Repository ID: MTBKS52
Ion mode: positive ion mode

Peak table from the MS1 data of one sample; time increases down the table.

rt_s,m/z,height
921,144.985,6.6e1
921,600.541,4.5e1
921,664.652,4.2e1
921,542.561,3.2e1
921,625.633,2.5e1
921,158.966,2.3e1
921,713.676,1.5e1
921,722.721,1.2e1
921,496.486,6.4e1
921,506.469,4.5e1
921,647.634,3.3e1
921,583.593,3.0e1
921,698.653,2.7e1
921,530.470,2.6e1
921,692.703,2.6e1
921,117.959,2.3e1
921,716.694,2.2e1
921,675.651,2.1e1
921,113.969,1.2e1
922,577.547,5.5e1
922,422.348,2.6e1
922,547.508,2.5e1
922,718.709,1.9e1
922,136.018,1.4e1
922,302.891,1.4e1
922,607.599,4.1e1
922,633.616,4.0e1
922,558.509,3.9e1
922,561.521,3.4e1
922,506.250,2.2e1
922,103.959,2.2e1
922,694.718,1.7e1
922,703.679,1.7e1
922,732.720,1.1e1
923,572.517,4.7e1
923,658.619,4.3e1
923,480.450,3.6e1
923,101.008,3.3e1
923,645.604,2.9e1
923,188.976,1.7e1
923,554.443,1.7e1
923,582.591,6.4e1
923,610.622,5.8e1
923,630.596,5.7e1
923,690.693,4.0e1
923,575.529,3.8e1
923,623.620,3.5e1
923,661.651,2.4e1
924,634.632,6.4e1
924,494.470,5.6e1
924,532.487,4.9e1
924,612.636,3.6e1
924,589.553,3.2e1
924,724.680,1.7e1
924,648.636,7.3e1
924,591.563,4.4e1
924,649.652,3.8e1
924,142.993,3.3e1
924,497.484,2.9e1
924,117.963,2.2e1
924,585.520,1.5e1
925,579.567,4.8e1
925,518.471,4.1e1
925,527.525,3.9e1
925,661.637,3.7e1
925,492.456,3.6e1
925,478.440,2.4e1
925,284.911,2.4e1
925,102.089,2.2e1
925,555.457,1.1e1
925,608.605,7.1e1
925,638.647,4.7e1
925,600.553,4.2e1
925,601.553,3.4e1
925,672.637,3.3e1
925,693.704,2.6e1
925,495.463,2.2e1
925,325.277,2.1e1
926,508.489,6.8e1
926,496.481,6.6e1
926,678.698,3.1e1
926,447.256,2.6e1
926,530.477,2.6e1
926,708.715,2.6e1
926,573.516,2.5e1
926,383.273,7.0e1
926,662.658,5.3e1
926,563.528,4.9e1
926,537.521,4.7e1
926,577.557,4.7e1
926,607.593,4.4e1
926,452.417,2.0e1
926,710.663,1.6e1
926,599.507,1.3e1
927,144.981,7.3e1
927,610.611,6.0e1
927,658.626,4.5e1
927,688.664,4.4e1
927,619.588,4.3e1
927,686.661,3.1e1
927,698.670,2.3e1
927,515.535,1.1e1
927,664.668,5.2e1
927,644.611,5.0e1
927,506.467,4.8e1
927,484.482,4.6e1
927,642.599,3.5e1
927,684.652,3.1e1
927,468.446,3.0e1
927,447.249,2.5e1
927,629.582,2.5e1
927,100.957,2.2e1
927,681.699,1.9e1
927,740.686,1.7e1
927,541.201,1.6e1
927,137.963,1.6e1
927,102.506,1.3e1
927,355.274,1.2e1
928,602.565,7.0e1
928,496.487,6.1e1
928,652.659,4.2e1
928,142.989,3.9e1
928,525.524,3.8e1
928,615.564,3.8e1
928,663.661,3.3e1
928,679.686,2.9e1
928,466.433,2.7e1
928,508.287,1.5e1
928,729.699,1.3e1
928,491.428,1.2e1
928,170.095,1.1e1
928,676.666,5.7e1
928,535.501,4.2e1
929,591.573,4.5e1
929,656.596,3.9e1
929,570.587,3.7e1
929,631.589,3.3e1
929,453.789,1.8e1
929,162.908,1.5e1
929,507.266,5.7e1
929,660.635,5.7e1
929,145.954,4.9e1
929,581.589,4.4e1
929,702.673,3.3e1
929,521.484,3.1e1
929,647.611,2.9e1
929,673.641,2.9e1
929,670.630,2.8e1
929,691.677,2.7e1
929,684.627,2.6e1
929,136.023,2.1e1
929,559.502,2.0e1
929,685.634,1.9e1
929,369.295,1.9e1
929,732.724,1.6e1
929,167.986,1.4e1
929,156.993,1.2e1
930,551.530,5.7e1
930,484.487,3.8e1
930,514.524,3.0e1
930,490.435,2.6e1
930,687.650,2.1e1
930,478.440,2.0e1
930,306.889,1.9e1
930,124.964,1.1e1
931,628.586,4.5e1
931,577.546,4.3e1
931,605.578,4.3e1
931,672.643,3.9e1
931,587.525,3.6e1
931,518.464,3.5e1
931,504.455,3.3e1
931,462.396,1.2e1
931,595.593,4.3e1
931,519.474,2.2e1
932,539.536,5.5e1
932,565.543,5.3e1
932,572.522,5.2e1
932,577.556,4.9e1
932,101.508,2.7e1
932,103.958,2.2e1
932,471.461,1.3e1
932,678.689,4.2e1
932,454.438,2.2e1
932,101.970,2.0e1
932,723.693,1.2e1
933,614.553,4.5e1
933,703.712,2.7e1
933,508.482,6.9e1
933,498.499,5.7e1
933,570.594,3.6e1
933,545.489,2.6e1
934,186.980,5.1e1
934,609.616,4.8e1
934,542.561,3.8e1
934,633.616,3.6e1
934,447.254,2.3e1
934,495.482,2.0e1
934,701.681,1.7e1
934,529.555,1.4e1
934,515.542,1.3e1
934,662.654,6.7e1
934,549.514,5.0e1
934,666.683,4.0e1
934,649.638,3.9e1
934,569.581,3.9e1
934,480.452,3.6e1
934,665.658,3.1e1
934,138.975,2.7e1
934,422.354,1.5e1
934,105.952,1.1e1
934,733.746,1.1e1
935,505.249,6.0e1
935,549.524,4.7e1
935,728.706,2.6e1
935,158.970,2.5e1
935,486.503,2.1e1
935,472.475,1.6e1
935,185.990,1.3e1
935,636.639,7.3e1
935,582.594,7.2e1
935,593.579,5.8e1
935,619.600,4.1e1
935,625.633,3.9e1
935,670.615,3.8e1
935,115.966,3.4e1
935,101.011,2.6e1
935,507.461,2.2e1
935,265.966,1.5e1
936,553.550,5.6e1
936,146.983,3.7e1
936,583.590,3.6e1
936,663.650,3.5e1
936,704.704,3.5e1
936,629.576,3.1e1
936,165.992,3.0e1
936,485.475,2.0e1
936,557.478,1.7e1
936,505.455,1.5e1
936,692.699,3.6e1
936,470.465,3.5e1
936,714.688,3.0e1
936,696.659,2.5e1
936,720.721,2.4e1
936,680.708,2.2e1
936,559.504,1.6e1
936,617.425,1.1e1
937,546.498,6.9e1
937,660.631,5.5e1
937,607.590,5.4e1
937,482.470,4.9e1
937,656.605,4.4e1
937,500.515,2.5e1
937,245.883,1.7e1
937,101.966,1.5e1
937,644.605,6.2e1
937,595.598,4.9e1
937,186.985,4.8e1
937,507.272,4.1e1
937,708.732,2.5e1
937,422.304,2.3e1
937,726.697,1.4e1
938,589.557,4.7e1
938,702.687,4.5e1
938,700.675,3.7e1
938,691.676,2.8e1
938,687.644,2.4e1
938,712.676,2.4e1
938,742.712,1.8e1
938,624.643,7.0e1
938,591.561,5.9e1
938,600.548,5.8e1
938,454.445,2.4e1
938,732.725,2.1e1
938,453.787,1.8e1
938,738.698,1.5e1
938,465.265,1.1e1
938,421.329,1.1e1
939,674.654,5.2e1
939,581.586,5.0e1
939,672.648,4.3e1
939,657.620,2.5e1
939,741.721,1.2e1
939,660.640,7.4e1
939,686.655,5.0e1
939,518.467,4.9e1
939,558.481,4.4e1
939,647.629,4.0e1
939,146.979,2.9e1
939,466.435,2.6e1
939,573.505,2.5e1
939,719.731,2.2e1
939,383.275,2.0e1
940,339.345,7.1e1
940,664.672,6.3e1
940,678.689,4.9e1
940,523.501,4.4e1
940,145.956,4.3e1
940,596.598,7.3e1
940,141.980,6.5e1
940,575.527,3.9e1
940,521.489,3.4e1
940,673.646,3.3e1
940,645.602,3.3e1
940,528.544,3.2e1
940,136.024,1.3e1
941,607.598,5.7e1
941,525.510,4.6e1
941,631.593,3.9e1
941,456.443,2.3e1
941,683.634,2.2e1
941,571.495,2.2e1
941,573.391,2.1e1
941,430.428,1.3e1
941,551.534,6.5e1
941,621.611,5.5e1
941,494.465,4.8e1
941,637.639,4.7e1
941,649.639,4.7e1
941,535.496,4.0e1
941,547.503,3.8e1
941,653.666,2.9e1
941,584.609,2.8e1
941,147.939,1.2e1
942,586.533,6.2e1
942,506.473,4.9e1
942,656.612,4.7e1
942,615.563,3.7e1
942,692.707,3.4e1
942,675.664,2.8e1
942,716.716,2.6e1
942,413.272,2.5e1
942,579.569,6.7e1
942,614.567,5.6e1
942,678.681,5.2e1
942,541.556,4.5e1
942,635.624,4.3e1
942,511.512,4.1e1
943,512.511,6.7e1
943,589.546,4.6e1
943,561.517,4.1e1
943,651.655,3.6e1
943,730.711,2.5e1
943,712.672,2.4e1
943,508.490,6.8e1
943,484.489,4.4e1
943,670.624,3.9e1
944,619.589,6.2e1
944,638.637,6.0e1
944,555.564,5.2e1
944,482.468,4.9e1
944,523.507,4.3e1
944,103.956,2.1e1
944,105.957,1.3e1
944,644.612,6.6e1
944,563.533,5.7e1
944,537.516,5.3e1
944,672.637,5.0e1
944,642.582,4.7e1
944,717.698,2.4e1
945,506.471,5.0e1
945,507.262,3.4e1
945,464.413,1.8e1
945,740.694,1.7e1
945,715.190,1.5e1
945,508.482,7.1e1
945,593.582,6.6e1
945,680.684,4.0e1
945,535.506,3.2e1
945,568.448,2.4e1
946,498.497,6.3e1
946,532.476,5.8e1
946,597.611,3.9e1
946,528.552,3.5e1
946,665.656,3.3e1
946,706.734,3.2e1
946,243.889,2.9e1
946,265.958,2.2e1
946,138.985,1.7e1
946,158.964,3.5e1
946,675.653,3.5e1
946,170.096,1.4e1
946,724.707,1.4e1
947,624.627,7.2e1
947,537.522,4.9e1
947,652.668,4.8e1
947,542.551,4.5e1
947,686.645,4.5e1
947,667.671,2.8e1
947,516.457,2.8e1
947,691.691,2.4e1
947,712.662,2.3e1
947,165.988,1.9e1
947,766.691,1.1e1
947,577.552,6.1e1
947,480.447,4.5e1
947,533.478,2.9e1
947,490.439,1.9e1
947,472.479,1.6e1
947,527.236,1.5e1
